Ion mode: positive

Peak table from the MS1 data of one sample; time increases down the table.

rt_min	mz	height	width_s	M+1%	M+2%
1.93	462.102	4.4e3	2	-	-
1.93	573.143	4.0e3	2	-	-
1.93	476.037	3.0e3	2	-	-
1.93	438.611	3.0e3	2	-	-
1.93	329.203	5.3e3	2	36	-
1.93	329.457	3.8e3	2	-	-
1.94	336.070	1.4e4	2	-	-
1.94	440.089	5.5e3	2	37	-
1.94	459.068	4.6e3	2	-	-
1.94	126.992	4.2e3	5	-	-
1.94	385.342	3.4e3	3	-	-
1.94	218.151	6.4e3	5	-	-
1.94	443.770	5.7e3	2	46	-
1.94	454.764	4.0e3	2	-	-
1.94	467.055	3.6e3	2	-	-
1.94	468.065	3.1e3	2	-	-
1.95	255.942	7.8e3	3	-	-
1.95	593.297	4.9e3	2	-	-
1.95	448.087	3.5e3	2	-	-
1.95	476.747	3.1e3	2	-	-
1.95	360.196	3.1e3	2	-	-
1.96	216.194	6.3e3	3	-	-
1.96	116.052	3.1e3	18	-	-
1.96	240.102	9.0e3	3	-	-
1.97	263.593	1.1e4	2	-	-
1.97	236.070	8.8e3	32	-	-
1.97	335.514	5.2e3	2	52	-
1.97	733.874	4.0e3	2	72	-
1.97	459.558	3.3e3	2	-	-
1.97	306.544	1.7e4	2	-	-
1.97	346.967	1.3e4	2	36	-
1.97	347.217	1.2e4	2	-	-
1.97	315.549	6.6e3	2	-	-
1.97	462.286	5.5e3	2	94	-
1.97	316.051	5.2e3	10	-	-
1.97	277.775	4.2e3	2	-	-
1.97	299.080	3.3e3	1	-	-
1.98	552.732	1.1e4	2	49	-
1.98	305.084	6.2e3	2	-	-
1.98	530.753	5.4e3	2	-	-
1.98	479.065	4.2e3	3	49	-
1.98	307.042	4.0e3	2	-	-
1.98	234.131	3.8e3	2	-	-
1.98	590.123	1.2e4	2	-	-
1.98	377.142	1.0e4	2	-	-
1.98	408.220	8.1e3	2	46	-
1.98	265.080	8.0e3	1	-	-
1.98	452.093	6.5e3	2	-	-
1.98	460.088	5.5e3	3	30	-
1.98	314.538	5.2e3	2	-	-
1.98	471.070	4.5e3	2	-	-
1.98	498.232	3.6e3	2	-	-
1.98	523.223	3.5e3	1	-	-
1.99	509.220	9.8e3	2	51	-
1.99	487.237	5.7e3	2	-	-
1.99	534.214	3.9e3	2	47	-
1.99	520.208	3.7e3	2	-	-
1.99	465.706	3.7e3	2	-	-
1.99	255.010	3.3e3	14	-	-
2.00	217.104	1.0e4	8	-	-
2.00	364.523	4.1e3	2	-	-
2.00	274.968	3.3e3	3	-	-
2.00	257.979	5.9e3	3	-	-
2.01	364.872	6.3e3	2	-	-
2.01	203.033	4.8e3	25	-	-
2.01	472.759	4.4e3	2	-	-
2.01	220.023	3.8e3	4	-	-
2.02	198.940	2.0e4	1	-	-
2.02	188.920	1.4e4	1	-	-
2.02	318.877	1.2e4	2	-	-
2.02	273.955	1.2e4	15	-	-
2.02	77.037	1.1e4	1	-	-
2.02	350.831	1.1e4	2	-	-
2.02	100.111	1.1e4	2	-	-
2.02	220.873	1.0e4	2	-	-
2.02	151.034	9.9e3	38	-	-
2.02	416.212	9.9e3	2	-	-
2.02	216.949	5.1e3	1	-	-
2.02	381.700	7.7e3	2	-	-
2.02	185.023	7.6e3	16	-	-
2.02	420.190	3.9e3	3	43	-
2.02	398.205	3.4e3	4	38	-
2.02	173.928	3.1e3	112	-	-
2.03	145.004	3.5e3	3	-	-
2.04	315.677	1.0e4	2	39	-
2.04	403.716	6.9e3	2	45	-
2.04	329.671	5.1e3	3	43	-
2.04	407.686	3.5e3	2	-	-
2.04	326.145	3.3e3	2	-	-
2.04	430.232	3.3e3	2	-	-
2.04	112.006	3.2e3	116	-	-
2.04	427.222	2.1e4	3	47	-
2.04	348.103	1.9e4	2	-	-
2.05	195.961	3.6e3	8	-	-
2.05	472.240	1.1e4	2	-	-
2.05	274.965	3.5e3	3	-	-
2.06	118.122	6.5e3	18	-	-
2.06	335.434	4.4e3	2	-	-
2.06	147.035	3.3e3	17	-	-
2.07	255.945	1.2e4	9	-	-
